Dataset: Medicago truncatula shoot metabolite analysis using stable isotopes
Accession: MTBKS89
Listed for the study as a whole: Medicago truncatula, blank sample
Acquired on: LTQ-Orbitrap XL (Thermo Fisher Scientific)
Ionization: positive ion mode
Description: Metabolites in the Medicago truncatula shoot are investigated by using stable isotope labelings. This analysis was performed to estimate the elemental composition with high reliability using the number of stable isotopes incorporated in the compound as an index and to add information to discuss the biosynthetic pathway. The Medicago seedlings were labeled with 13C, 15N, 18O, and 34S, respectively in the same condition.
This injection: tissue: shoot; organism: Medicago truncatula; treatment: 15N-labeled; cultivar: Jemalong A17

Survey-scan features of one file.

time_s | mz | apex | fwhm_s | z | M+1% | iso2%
429 | 347.186 | 1.3e5 | 11 | - | - | -
429 | 337.994 | 1.3e5 | 7 | - | - | -
429 | 309.078 | 1.3e5 | 7 | - | - | -
429 | 277.181 | 1.1e5 | 6 | - | - | -
430 | 332.134 | 3.5e5 | 9 | - | - | -
430 | 343.173 | 2.2e5 | 7 | - | - | -
430 | 162.018 | 2.1e5 | 10 | - | - | -
430 | 441.174 | 1.8e5 | 7 | - | - | -
430 | 339.060 | 1.4e5 | 16 | - | - | -
432 | 417.210 | 5.1e5 | 7 | 1 | 19 | -
432 | 323.029 | 1.8e5 | 28 | - | - | -
432 | 431.189 | 1.5e5 | 8 | - | - | -
432 | 343.137 | 1.5e5 | 6 | - | - | -
432 | 416.213 | 1.4e5 | 7 | - | - | -
432 | 387.200 | 1.2e5 | 6 | - | - | -
433 | 391.285 | 4.4e5 | 1820 | - | - | -
433 | 355.173 | 4.4e5 | 7 | 1 | 10 | -
433 | 461.200 | 2.2e5 | 6 | - | - | -
433 | 152.071 | 1.7e5 | 9 | - | - | -
433 | 354.176 | 1.3e5 | 6 | - | - | -
435 | 154.061 | 2.5e5 | 12 | - | - | -
435 | 235.013 | 1.3e5 | 18 | - | - | -
436 | 195.088 | 5.1e5 | 18 | - | - | -
436 | 311.082 | 4.6e5 | 13 | 1 | 11 | 6
436 | 259.079 | 3.4e5 | 15 | - | - | -
436 | 237.097 | 2.8e5 | 16 | 1 | 14 | -
436 | 275.053 | 2.6e5 | 13 | 1 | 9 | 7
436 | 310.085 | 2.0e5 | 12 | - | - | -
438 | 254.124 | 4.5e5 | 16 | 1 | 11 | -
438 | 139.052 | 2.5e5 | 24 | 1 | 9 | -
438 | 211.097 | 1.2e5 | 467 | 1 | 15 | -
441 | 360.150 | 4.5e5 | 36 | 1 | 15 | -
442 | 221.118 | 1.7e5 | 9 | - | - | -
442 | 217.130 | 1.3e5 | 9 | - | - | -
447 | 315.228 | 2.9e5 | 16 | 1 | 18 | -
450 | 301.212 | 3.4e5 | 24 | 1 | 17 | 4
450 | 235.181 | 1.1e5 | 334 | - | - | -
454 | 183.992 | 1.4e5 | 18 | - | - | -
454 | 188.971 | 1.3e5 | 28 | - | - | -
454 | 293.018 | 1.2e5 | 18 | 1 | 9 | -
459 | 195.088 | 4.9e5 | 35 | - | - | -
463 | 283.114 | 2.6e5 | 27 | 1 | 9 | -
469 | 145.099 | 6.8e5 | 10 | - | - | -
472 | 256.139 | 3.0e5 | 74 | - | - | -
479 | 134.058 | 3.4e5 | 107 | - | - | -
481 | 218.981 | 1.3e5 | 33 | - | - | -
488 | 340.124 | 2.5e5 | 37 | 1 | 15 | -
489 | 171.149 | 4.2e5 | 130 | - | - | -
491 | 239.113 | 2.9e5 | 74 | - | - | -
491 | 261.095 | 2.4e5 | 71 | - | - | -
493 | 151.055 | 5.4e5 | 16 | 1 | 5 | 5
493 | 150.058 | 1.2e5 | 27 | - | - | -
497 | 222.061 | 1.1e5 | 28 | - | - | -
510 | 195.088 | 4.8e5 | 42 | - | - | -
510 | 286.150 | 1.7e5 | 76 | 1 | 13 | -
519 | 291.105 | 1.7e5 | 77 | 1 | 14 | -
519 | 264.085 | 1.4e5 | 35 | - | - | -
523 | 263.088 | 3.3e5 | 33 | - | - | -
530 | 158.118 | 7.3e5 | 25 | - | - | -
532 | 314.181 | 3.5e5 | 59 | 1 | 14 | -
532 | 227.064 | 2.2e5 | 25 | 1 | 8 | 7
532 | 228.061 | 1.9e5 | 25 | 1 | 8 | -
537 | 210.061 | 4.9e5 | 29 | 1 | 7 | 1
537 | 193.034 | 1.2e5 | 31 | - | - | -
539 | 215.016 | 4.7e5 | 28 | 1 | 7 | -
550 | 125.986 | 3.2e5 | 104 | - | - | -
550 | 392.288 | 1.2e5 | 653 | - | - | -
560 | 162.076 | 3.3e5 | 29 | 1 | 6 | -
568 | 171.149 | 4.0e5 | 17 | - | - | -
568 | 436.343 | 3.6e5 | 130 | 1 | 29 | -
571 | 125.986 | 3.5e5 | 17 | - | - | -
573 | 135.055 | 7.9e5 | 17 | - | - | -
577 | 130.098 | 1.9e5 | 17 | - | - | -
577 | 133.089 | 1.7e5 | 17 | - | - | -
579 | 195.088 | 5.1e5 | 13 | - | - | -
583 | 155.063 | 2.3e5 | 13 | 1 | 7 | -
583 | 150.077 | 1.3e5 | 13 | - | - | -
583 | 154.066 | 1.3e5 | 13 | - | - | -
586 | 195.088 | 4.7e5 | 13 | - | - | -
586 | 171.149 | 3.8e5 | 13 | - | - | -
586 | 146.092 | 3.6e5 | 6 | - | - | -
586 | 134.058 | 2.0e5 | 54 | - | - | -
586 | 171.992 | 1.1e5 | 111 | - | - | -
588 | 191.118 | 1.7e5 | 12 | - | - | -
590 | 149.084 | 5.3e5 | 9 | - | - | -
590 | 209.102 | 1.6e5 | 22 | - | - | -
590 | 153.128 | 1.3e5 | 282 | - | - | -
592 | 151.055 | 3.3e5 | 7 | - | - | -
592 | 147.090 | 1.6e5 | 8 | - | - | -
593 | 286.150 | 6.9e5 | 7 | 1 | 10 | -
593 | 353.056 | 6.5e5 | 5 | - | - | -
593 | 269.123 | 5.8e5 | 5 | 1 | 11 | -
593 | 330.140 | 4.6e5 | 7 | - | - | -
593 | 291.105 | 4.4e5 | 7 | - | - | -
593 | 352.059 | 4.2e5 | 5 | - | - | -
593 | 221.118 | 3.8e5 | 7 | - | - | -
593 | 139.053 | 3.1e5 | 5 | - | - | -
593 | 356.119 | 3.0e5 | 7 | - | - | -
593 | 217.130 | 2.9e5 | 7 | - | - | -
593 | 624.235 | 2.5e5 | 7 | - | - | -
